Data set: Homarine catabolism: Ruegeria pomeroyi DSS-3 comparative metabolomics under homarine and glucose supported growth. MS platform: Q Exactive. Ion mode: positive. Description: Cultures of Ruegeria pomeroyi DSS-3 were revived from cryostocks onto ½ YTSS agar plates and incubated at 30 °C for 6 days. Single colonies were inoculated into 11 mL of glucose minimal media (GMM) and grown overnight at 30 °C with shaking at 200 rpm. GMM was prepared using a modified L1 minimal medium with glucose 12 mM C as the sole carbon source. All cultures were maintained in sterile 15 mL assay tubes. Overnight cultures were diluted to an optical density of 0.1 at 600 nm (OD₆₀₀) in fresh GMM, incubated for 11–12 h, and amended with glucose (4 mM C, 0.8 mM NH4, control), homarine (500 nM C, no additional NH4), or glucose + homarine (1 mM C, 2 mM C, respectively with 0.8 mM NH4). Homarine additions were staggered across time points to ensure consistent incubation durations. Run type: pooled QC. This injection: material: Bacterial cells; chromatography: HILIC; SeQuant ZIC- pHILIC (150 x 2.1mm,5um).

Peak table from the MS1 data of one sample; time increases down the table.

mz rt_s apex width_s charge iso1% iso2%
60.067 710 2.6e4 8 - - -
700.166 710 2.3e4 7 - - -
167.107 710 1.9e4 48 - - -
182.048 710 1.8e4 55 - - -
124.076 710 1.7e4 25 - - -
370.184 710 1.6e4 13 - - -
142.086 710 1.5e4 6 - - -
731.303 711 1.1e5 12 - - -
363.036 711 6.8e4 12 - - -
169.080 711 4.2e4 11 - - -
301.132 711 3.4e4 13 - - -
430.196 711 3.4e4 9 - - -
455.123 711 3.3e4 15 - - -
84.058 711 2.4e4 20 - - -
435.104 711 2.3e4 13 - - -
336.150 711 2.3e4 9 - - -
256.166 711 1.8e4 20 - - -
117.103 711 1.6e4 9 - - -
67.030 711 1.5e4 8 - - -
588.234 712 9.0e4 14 1 16 -
133.059 712 8.2e4 13 - - -
355.164 712 6.5e4 11 - - -
375.139 712 6.4e4 14 - - -
108.081 712 5.5e4 294 - - -
120.066 712 2.6e4 43 - - -
564.194 712 2.3e4 7 - - -
434.137 712 2.2e4 10 - - -
586.175 712 1.8e4 8 - - -
160.061 713 1.3e5 11 - - -
102.046 713 8.4e4 13 - - -
87.045 713 7.8e4 11 - - -
399.128 713 4.4e4 15 - - -
232.019 713 3.1e4 17 - - -
73.048 713 2.0e4 11 - - -
128.071 713 1.9e4 15 - - -
106.075 713 1.7e4 8 - - -
317.192 713 1.6e4 88 - - -
226.011 714 8.9e4 10 - - -
114.055 714 6.1e4 12 - - -
280.103 714 5.1e4 14 - - -
118.123 714 4.2e4 187 - - -
183.027 714 3.2e4 11 - - -
730.298 714 2.6e4 10 - - -
487.198 714 1.7e4 7 - - -
167.013 714 1.7e4 15 - - -
526.148 714 1.6e4 8 - - -
101.060 714 1.6e4 26 - - -
251.064 714 1.5e4 7 - - -
488.202 715 9.8e4 9 - - -
142.050 715 7.2e4 12 - - -
100.087 715 1.8e4 4 - - -
164.107 715 1.8e4 12 - - -
133.076 716 2.0e4 16 - - -
235.913 716 1.7e4 21 - - -
121.076 716 1.6e4 206 - - -
245.079 716 1.5e4 124 - - -
105.043 717 1.5e5 12 - - -
532.166 717 6.1e4 11 - - -
124.101 717 2.0e4 8 - - -
148.097 717 1.6e4 33 - - -
88.040 718 1.5e5 10 - - -
354.012 718 2.1e4 11 - - -
212.022 719 8.0e4 14 - - -
74.024 719 5.4e4 17 - - -
116.035 719 4.1e4 17 - - -
193.983 719 3.3e4 16 - - -
157.061 719 1.7e4 22 - - -
254.045 720 2.1e4 14 - - -
347.044 720 1.8e4 15 - - -
360.324 720 1.5e4 108 - - -
355.011 720 1.5e4 6 - - -
365.106 721 1.1e5 57 - - -
333.028 721 2.7e4 7 - - -
84.912 721 2.1e4 125 - - -
164.055 721 1.8e4 12 - - -
156.027 721 1.8e4 14 - - -
429.951 721 1.6e4 10 - - -
122.027 722 3.0e4 45 - - -
199.991 724 3.0e4 14 - - -
140.037 725 4.4e4 56 - - -
478.865 725 3.3e4 23 - - -
258.109 725 2.8e4 16 - - -
332.162 725 1.7e4 63 - - -
171.084 725 1.5e4 103 - - -
560.079 725 1.5e4 9 - - -
335.064 726 5.3e4 18 - - -
198.037 726 4.6e4 10 - - -
354.096 726 3.3e4 9 - - -
342.065 726 2.3e4 11 - - -
368.883 726 1.6e4 31 - - -
131.118 726 1.6e4 16 - - -
259.093 726 1.5e4 15 - - -
376.078 727 1.6e4 12 - - -
306.130 728 9.0e4 12 1 15 -
320.083 728 6.3e4 11 - - -
227.064 728 4.2e4 11 - - -
314.075 728 4.1e4 10 - - -
272.980 728 3.4e4 12 - - -
250.998 728 2.2e4 11 - - -
294.962 728 1.8e4 15 - - -
336.057 728 1.5e4 10 - - -
198.085 729 1.4e5 12 - - -
173.021 729 3.5e4 12 - - -
328.112 729 3.1e4 11 - - -
310.113 729 2.9e4 12 - - -
195.003 729 2.7e4 14 - - -
193.095 729 2.6e4 69 - - -
160.080 729 2.5e4 14 - - -
235.081 729 2.1e4 71 - - -
140.011 729 2.1e4 15 - - -
366.109 729 1.8e4 44 - - -
87.092 730 1.5e5 4 - - -
98.985 730 4.3e4 16 - - -
126.103 730 4.1e4 6 - - -
115.087 730 3.9e4 12 - - -
117.103 730 3.3e4 6 - - -
156.991 730 2.9e4 18 - - -
137.082 730 2.3e4 16 - - -
216.985 730 2.2e4 10 - - -
179.035 730 2.0e4 26 - - -
556.842 730 1.5e4 39 - - -
474.894 731 3.8e4 43 1 29 -
151.131 731 1.6e4 157 - - -
261.121 732 8.4e4 82 1 17 -
316.188 732 6.5e4 122 - - -
243.059 732 4.2e4 9 - - -
396.916 732 3.8e4 39 - - -
236.072 732 3.8e4 78 - - -
182.997 732 2.5e4 9 - - -
552.871 732 2.5e4 31 - - -
162.998 733 5.1e4 10 - - -
274.932 733 3.1e4 29 - - -
250.178 733 3.0e4 89 - - -
391.961 733 2.6e4 84 - - -
311.056 733 2.3e4 6 - - -
154.053 733 2.2e4 11 - - -
273.119 733 1.9e4 13 - - -
120.091 733 1.6e4 88 - - -
116.071 734 7.0e4 18 - - -
189.005 734 5.2e4 11 - - -
352.909 734 4.1e4 29 - - -
276.167 734 2.5e4 13 - - -
277.097 734 2.2e4 102 - - -
275.135 734 1.6e4 12 - - -
202.033 734 1.6e4 11 - - -
367.094 735 2.7e4 95 - - -
469.938 735 1.9e4 45 - - -
184.980 735 1.5e4 10 - - -
104.037 735 1.5e4 73 - - -
98.061 736 5.8e4 13 - - -
213.976 737 1.8e4 12 - - -
218.150 737 1.6e4 21 - - -
86.061 738 1.4e5 94 - - -
87.092 738 5.0e4 6 - - -
246.156 738 2.4e4 22 - - -
60.067 738 2.4e4 5 - - -
195.013 739 7.9e4 12 - - -
170.012 739 3.7e4 11 - - -
325.043 739 3.0e4 12 - - -
182.970 739 1.9e4 11 - - -
238.977 739 1.8e4 11 - - -
127.025 740 9.3e4 12 - - -
232.968 740 3.3e4 12 - - -
190.057 740 2.7e4 10 - - -
384.998 740 2.5e4 8 - - -
214.058 740 2.0e4 21 - - -
258.021 740 2.0e4 13 - - -
236.039 740 1.7e4 11 - - -
172.024 741 2.6e4 11 - - -
293.031 741 1.6e4 9 - - -
215.988 741 1.6e4 10 - - -
206.967 743 6.0e4 10 - - -
358.996 743 3.6e4 8 - - -
270.965 743 1.5e4 14 - - -
212.975 744 5.0e4 10 - - -
232.019 744 2.8e4 10 - - -
267.029 744 2.5e4 9 - - -
268.970 744 2.1e4 8 - - -
235.093 745 1.4e5 12 1 12 -
257.075 745 2.7e4 13 - - -
187.021 745 2.3e4 7 - - -
292.947 745 1.9e4 10 - - -
214.969 746 1.8e4 13 - - -
259.129 746 1.8e4 13 - - -
353.907 746 1.6e4 39 - - -
321.103 748 6.2e4 9 1 16 -
355.117 748 1.5e4 10 - - -
315.095 748 1.5e4 9 - - -
382.877 749 1.5e4 40 - - -
338.870 751 2.1e4 20 - - -
294.972 752 2.5e4 31 - - -
93.045 753 2.8e4 34 - - -
416.847 753 2.7e4 17 1 32 -
80.949 753 2.1e4 20 - - -
60.067 755 2.3e4 11 - - -
180.087 756 5.9e4 13 - - -
88.113 756 3.3e4 206 - - -
263.124 757 1.7e4 16 - - -
435.104 758 2.4e4 18 - - -
339.264 758 1.5e4 67 - - -
